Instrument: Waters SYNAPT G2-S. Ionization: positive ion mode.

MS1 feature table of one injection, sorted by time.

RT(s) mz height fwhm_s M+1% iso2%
241 708.1251 3.2e3 47 35 79
241 296.0636 3.1e3 21 - -
241 726.0955 3.0e3 33 - -
241 548.2716 2.6e3 47 - -
241 532.3346 2.4e3 25 - -
241 602.2020 2.3e3 38 - -
241 452.2761 2.3e3 54 - -
241 327.0669 2.2e3 21 - -
241 798.5318 2.0e3 30 - -
241 822.5296 1.9e3 30 - -
241 460.2801 1.8e3 33 - -
241 634.1949 1.6e3 84 - -
241 282.2781 1.5e3 35 - -
241 499.1515 1.4e3 25 - -
241 550.2927 1.4e3 50 - -
241 784.5782 1.3e3 38 - -
241 759.5750 1.1e3 63 - -
241 540.3039 9.9e2 17 - -
241 371.2561 9.7e2 85 - -
245 547.2196 5.5e3 30 34 -
245 588.3400 3.1e3 30 - -
245 578.3206 2.4e3 30 - -
245 688.1965 1.4e3 180 - -
245 481.2342 1.3e3 35 - -
245 687.3121 1.2e3 26 - -
245 728.0950 1.2e3 33 - -
245 610.3221 1.0e3 16 - -
250 484.2477 5.8e3 42 - -
250 540.2786 5.5e3 42 - -
250 166.0726 4.0e3 25 - -
250 552.2757 2.7e3 35 - -
250 540.3637 2.0e3 30 - -
250 112.0507 1.8e3 17 - -
250 414.2681 1.6e3 30 - -
250 496.3698 1.3e3 22 - -
254 574.3486 6.6e3 21 - -
254 537.2453 5.4e3 35 - -
254 254.1170 3.8e3 35 - -
254 612.3059 3.6e3 21 - -
254 411.2282 2.4e3 35 - -
254 598.3340 2.4e3 25 - -
254 241.2349 1.3e3 94 - -
259 183.1165 4.0e3 30 - -
259 339.2585 3.6e3 38 - -
259 352.1569 3.3e3 33 - -
259 225.1632 3.3e3 30 - -
259 293.2258 3.2e3 30 - -
259 354.1727 3.0e3 42 - -
259 395.2542 2.9e3 30 - -
259 420.2188 2.8e3 38 35 -
259 360.2724 2.7e3 26 - -
259 165.0698 2.6e3 30 - -
259 179.0850 2.5e3 30 - -
259 368.1875 2.2e3 30 - -
259 142.0775 1.9e3 30 - -
259 241.1945 1.7e3 22 - -
259 295.2404 1.6e3 33 - -
259 181.1006 1.6e3 17 - -
259 178.0775 1.5e3 30 - -
259 168.0813 1.4e3 54 - -
259 321.2472 1.3e3 26 - -
259 129.0691 1.2e3 25 - -
259 167.0855 1.2e3 21 - -
259 243.1733 1.1e3 21 - -
259 382.2031 9.1e2 21 - -
262 690.2818 4.3e3 21 47 -
262 198.9673 2.9e3 24 - -
262 137.1091 2.3e3 21 - -
262 335.0055 2.0e3 24 - -
262 277.1938 1.7e3 64 - -
262 200.9658 1.5e3 24 - -
262 137.1769 1.5e3 21 - -
262 194.1082 1.3e3 17 - -
267 120.0195 7.6e3 29 - -
267 135.0667 2.3e3 33 - -
267 137.3284 1.8e3 33 - -
267 137.3367 1.7e3 29 - -
271 274.2004 2.0e3 21 - -
271 137.1936 1.9e3 24 - -
271 137.2490 1.7e3 21 - -
271 219.0361 1.6e3 21 - -
271 137.2861 1.6e3 33 - -
271 707.1278 1.5e3 89 - -
271 137.2569 1.1e3 24 - -
271 430.3870 9.7e2 29 - -
271 314.1423 8.5e2 21 - -
275 159.0278 7.5e3 29 - -
275 311.0301 3.8e3 24 - -
275 137.3125 3.0e3 21 - -
275 634.2524 2.5e3 29 - -
275 705.1295 2.3e3 101 - -
275 122.0238 2.2e3 21 - -
275 137.3433 2.1e3 24 - -
275 137.1103 2.1e3 17 - -
275 137.1701 1.5e3 21 - -
275 731.1330 1.4e3 21 - -
275 528.3040 1.3e3 34 - -
275 295.0527 1.2e3 21 - -
275 174.9927 1.2e3 24 - -
275 350.0851 1.1e3 21 - -
275 137.1341 1.1e3 29 - -
275 843.6738 1.0e3 21 - -
275 465.3426 9.6e2 16 - -
275 618.2812 8.9e2 26 - -
275 196.9841 8.5e2 21 - -
280 309.0471 5.8e3 21 - -
280 381.2498 4.1e3 26 - -
280 293.0736 3.4e3 21 - -
280 137.3009 2.7e3 38 - -
280 212.9570 2.3e3 24 - -
280 271.0914 2.1e3 45 - -
280 409.2819 1.6e3 26 - -
280 181.0099 1.4e3 24 - -
283 116.1073 4.7e3 21 - -
283 659.2557 3.1e3 26 - -
283 175.0015 1.8e3 26 - -
283 643.2829 1.7e3 21 - -
283 306.3056 9.0e2 38 - -
288 592.2612 6.2e3 26 25 -
288 465.2375 2.6e3 24 - -
288 291.0480 2.4e3 17 - -
288 646.1913 2.1e3 17 - -
288 398.2679 1.4e3 21 - -
288 460.2793 1.3e3 17 - -
288 368.4233 9.1e2 76 - -
292 311.2358 2.7e3 38 - -
292 752.2312 1.4e3 21 - -
292 348.3248 1.2e3 172 - -
292 515.5358 1.1e3 311 - -
297 136.0620 7.4e3 24 - -
297 268.1035 5.9e3 21 - -
297 296.2941 2.8e3 64 - -
297 722.5058 2.7e3 84 - -
297 354.2995 2.0e3 16 - -
297 196.1118 1.9e3 17 - -
297 115.0544 1.8e3 21 - -
297 212.1070 1.4e3 16 - -
297 427.3875 1.3e3 50 - -
297 430.0874 1.1e3 88 - -
297 652.4064 1.1e3 71 - -
297 476.3046 9.9e2 29 - -
300 584.2360 5.1e3 29 26 -
300 106.0503 4.9e3 33 - -
300 564.2672 4.9e3 29 24 -
300 640.3999 4.5e3 17 - -
300 336.0698 4.3e3 24 - -
300 302.1954 2.8e3 21 - -
300 253.1160 2.6e3 17 - -
300 149.0461 2.6e3 17 - -
300 298.1141 2.5e3 17 - -
300 570.3485 2.1e3 17 - -
300 578.3411 1.2e3 17 - -
304 574.3493 5.3e3 29 49 -
304 758.5653 4.6e3 33 - -
304 632.4023 4.4e3 29 39 -
304 563.2627 3.7e3 38 - -
304 113.0348 3.4e3 16 - -
304 159.1167 3.3e3 29 - -
304 512.3325 2.9e3 21 - -
304 135.0304 2.8e3 17 - -
304 568.2620 2.8e3 26 - -
304 687.3136 2.7e3 12 - -
304 760.5784 2.3e3 29 - -
304 762.2133 2.0e3 84 - -
304 201.1120 2.0e3 29 - -
304 345.2759 1.7e3 26 - -
304 406.2936 1.7e3 16 - -
304 503.1050 1.6e3 227 - -
304 206.1172 1.6e3 42 - -
304 297.2165 1.6e3 33 - -
304 243.9435 1.6e3 26 - -
304 504.3431 1.6e3 21 - -
304 161.1329 1.4e3 37 - -
304 416.3013 1.2e3 26 - -
304 266.9983 1.1e3 42 - -
304 175.1480 1.1e3 71 - -
304 315.1070 1.0e3 16 - -
304 784.5817 1.0e3 21 - -
304 402.3557 9.5e2 96 - -
304 574.3083 9.3e2 29 - -
304 808.5737 8.4e2 29 - -
304 204.1126 7.9e2 96 - -
309 371.2561 6.7e3 17 - -
309 347.1841 5.9e3 12 - -
309 445.2338 5.0e3 17 - -
309 194.0668 4.1e3 21 - -
309 335.2353 4.1e3 21 - -
309 165.0653 4.0e3 21 - -
309 631.3442 3.1e3 29 - -
309 558.3396 3.1e3 21 - -
309 314.1486 2.7e3 25 - -
309 315.1337 2.7e3 34 - -
309 703.3042 2.4e3 25 - -
309 252.1698 2.0e3 34 - -
309 363.2144 1.6e3 29 - -
309 787.5986 1.5e3 43 - -
309 131.0857 1.4e3 45 - -
309 271.2037 1.3e3 25 - -
309 133.1014 1.2e3 84 - -
309 342.0169 1.1e3 164 - -
309 578.2874 1.0e3 21 - -
309 560.3298 1.0e3 42 - -
309 325.2114 9.5e2 50 - -
309 143.0848 9.4e2 34 - -
309 399.3570 9.1e2 54 - -
309 212.2006 8.4e2 71 - -
313 627.2895 5.8e3 21 30 -
313 330.2261 4.7e3 26 - -
313 666.3815 3.7e3 26 - -
313 663.4505 3.4e3 84 46 -
313 524.2942 2.5e3 25 - -
313 249.1333 2.4e3 88 - -
313 463.3026 2.4e3 17 - -
313 629.3058 2.0e3 26 - -
313 687.3077 2.0e3 29 - -
313 343.2935 1.9e3 54 - -
313 155.0831 1.6e3 59 - -
313 613.3331 1.5e3 33 - -
313 359.2564 1.5e3 45 - -
313 413.3039 1.5e3 22 - -
313 100.0759 1.5e3 34 - -
313 241.1944 1.4e3 55 - -
313 783.5686 1.4e3 26 - -
313 119.0860 1.4e3 80 - -
313 516.2848 1.4e3 38 - -
313 294.2058 1.3e3 38 - -
313 147.1169 1.2e3 67 - -
313 671.3368 1.1e3 79 - -
313 597.2998 1.1e3 38 - -
313 201.1625 1.1e3 64 - -
313 184.1696 1.0e3 74 - -
313 265.1112 9.7e2 63 - -
313 207.0320 9.5e2 117 - -
317 688.3422 6.7e3 22 35 -
317 268.2629 6.3e3 67 24 -
317 544.2640 5.1e3 21 - -
317 169.1336 3.6e3 91 - -
317 324.3253 3.4e3 64 - -
317 283.1216 3.2e3 88 - -
317 429.3183 2.9e3 29 - -
317 751.2285 2.8e3 96 - -
317 334.0847 2.7e3 29 - -
317 205.0638 2.5e3 21 - -
317 420.1860 2.3e3 54 - -
317 526.2545 2.1e3 21 - -
317 683.2569 1.9e3 22 - -
317 371.3253 1.7e3 59 - -
317 258.1688 1.6e3 42 - -
317 371.2258 1.3e3 76 - -
317 133.0861 1.3e3 79 - -
317 105.0702 9.2e2 66 - -
321 644.3733 7.5e3 17 29 -
321 317.0622 7.4e3 17 - -
321 558.2935 6.7e3 17 - -
321 155.0104 6.6e3 21 - -
321 335.0730 6.5e3 17 - -
321 421.2695 6.2e3 33 22 -
321 721.5030 5.9e3 91 - -
321 441.2385 5.6e3 33 34 -
321 562.3233 5.5e3 17 - -
321 835.2351 4.4e3 185 55 -
321 619.1604 2.9e3 16 - -
321 393.1570 2.6e3 29 - -
321 601.3328 2.6e3 21 54 -
321 203.1799 2.1e3 26 - -
321 699.2167 2.0e3 16 - -
321 271.2404 1.8e3 26 - -
321 343.2617 1.7e3 37 - -
321 580.3035 1.7e3 33 - -
321 299.0513 1.6e3 16 - -
321 357.0670 1.4e3 224 - -
321 495.2926 1.2e3 16 - -
321 189.1636 1.0e3 22 - -
321 102.0375 9.5e2 21 - -
326 681.2376 6.3e3 16 - -
326 642.3573 5.8e3 21 33 -
326 318.2253 4.4e3 29 - -
326 634.2514 3.0e3 21 - -
326 492.2752 3.0e3 16 - -
326 522.2792 2.8e3 16 - -
326 645.1622 2.6e3 12 - -
326 328.2107 1.5e3 50 - -
326 184.1805 9.7e2 79 - -
326 427.3037 9.7e2 17 - -
326 135.1178 7.9e2 34 - -
326 780.1477 7.7e2 21 - -
330 601.2745 4.5e3 17 32 -
330 327.2878 4.3e3 17 - -
330 536.2369 3.8e3 16 - -
330 640.3413 2.8e3 26 - -
330 675.2268 2.3e3 17 - -
330 135.0918 2.2e3 16 - -
330 406.3777 1.6e3 54 - -
330 638.3237 1.2e3 21 - -
330 368.4240 1.1e3 117 - -
330 139.1233 9.6e2 46 - -
330 177.1121 9.3e2 38 - -
330 487.5047 7.0e2 41 - -
333 374.2528 3.4e3 26 - -
333 323.1954 2.4e3 71 - -
333 308.1847 2.2e3 88 - -
333 619.2853 2.1e3 21 - -
333 322.2115 2.0e3 74 - -
333 657.2393 1.6e3 21 - -
333 181.1696 1.5e3 93 - -
333 248.1498 1.5e3 91 - -
333 752.2287 1.4e3 26 - -
333 194.1171 1.2e3 45 - -
333 459.4736 1.0e3 103 - -
333 532.2980 1.0e3 29 - -
333 111.0919 1.0e3 45 - -
333 237.1960 8.3e2 17 - -
333 263.1392 7.9e2 17 - -
333 149.0238 7.8e2 46 - -
333 277.1903 6.6e2 41 - -
338 337.2728 6.2e3 21 - -
338 419.1820 4.7e3 21 - -
338 579.2907 4.5e3 17 - -
338 635.2556 3.1e3 17 - -
338 477.2357 2.8e3 34 - -
338 258.2787 2.7e3 113 - -
338 309.2167 2.6e3 79 - -
338 326.3771 2.2e3 253 - -
338 327.1983 1.3e3 79 - -
338 285.3335 1.2e3 50 - -
338 229.0639 1.2e3 21 - -
338 226.1430 9.4e2 21 - -
338 167.1542 8.4e2 38 - -
338 418.1745 8.2e2 33 - -
338 430.3866 7.4e2 38 - -
338 195.1858 7.3e2 34 - -
338 199.1803 6.0e2 29 - -
342 125.1075 5.9e3 17 - -
342 633.2382 5.5e3 17 - -
342 649.2119 5.4e3 17 - -
342 393.2384 2.8e3 50 - -
342 486.5014 1.7e3 256 - -
342 573.3002 1.5e3 17 - -
342 224.1282 1.3e3 96 - -
342 170.1300 9.8e2 33 - -
342 198.1601 9.0e2 26 - -
342 489.3151 8.2e2 36 - -
342 319.1754 7.9e2 34 - -
342 678.3551 7.1e2 21 - -
342 162.0918 6.9e2 26 - -
347 271.0738 7.1e3 21 - -
347 166.0323 6.9e3 21 - -
347 295.0739 6.4e3 17 - -
347 225.0686 4.4e3 17 - -
347 161.1074 4.4e3 29 - -
347 166.0862 4.2e3 34 - -
347 102.0917 3.1e3 26 - -
347 149.0599 2.8e3 26 - -
347 187.1454 2.8e3 29 - -
347 253.0639 2.6e3 17 - -
347 240.0881 2.3e3 21 - -
347 209.1718 1.9e3 182 - -
347 131.0495 1.8e3 22 - -
347 204.0686 1.3e3 22 - -
347 304.1745 1.3e3 24 - -
347 372.2350 1.2e3 26 - -
347 682.3759 8.5e2 24 - -
347 144.1022 7.5e2 24 - -
347 752.2405 6.6e2 17 - -
347 221.1396 6.2e2 33 - -
347 140.0023 5.4e2 34 - -
350 426.3192 2.5e3 34 - -
350 245.1528 1.6e3 46 - -
350 644.3808 1.5e3 26 - -
350 103.0546 1.0e3 22 - -
350 116.0709 9.8e2 53 - -
350 273.1836 9.5e2 29 - -
350 157.1015 9.0e2 34 - -
350 255.1721 8.7e2 34 - -
350 259.1694 7.7e2 17 - -
350 807.5670 6.4e2 38 - -
350 144.0482 5.6e2 29 - -
355 230.2474 3.8e3 104 - -
355 217.1038 1.9e3 58 - -
355 377.9645 1.5e3 16 - -
355 673.3477 9.6e2 29 - -
355 125.0710 8.6e2 50 - -
355 574.3307 8.4e2 21 - -
355 476.3045 7.9e2 24 - -
355 114.8931 5.6e2 24 - -
359 266.1385 4.1e3 29 - -
359 598.3324 2.9e3 25 - -
359 338.1883 1.7e3 33 - -
359 321.1303 1.5e3 55 - -
359 382.1785 1.4e3 29 - -
359 112.8961 1.4e3 38 - -
359 231.0854 1.4e3 16 - -
359 346.3093 1.3e3 264 - -
359 277.1039 1.3e3 51 - -
359 608.2018 1.3e3 38 - -
359 453.2074 1.2e3 104 - -
359 213.1223 5.6e2 21 - -
362 164.0566 5.6e3 16 - -
362 412.2832 3.4e3 17 - -
362 118.0866 3.2e3 93 - -
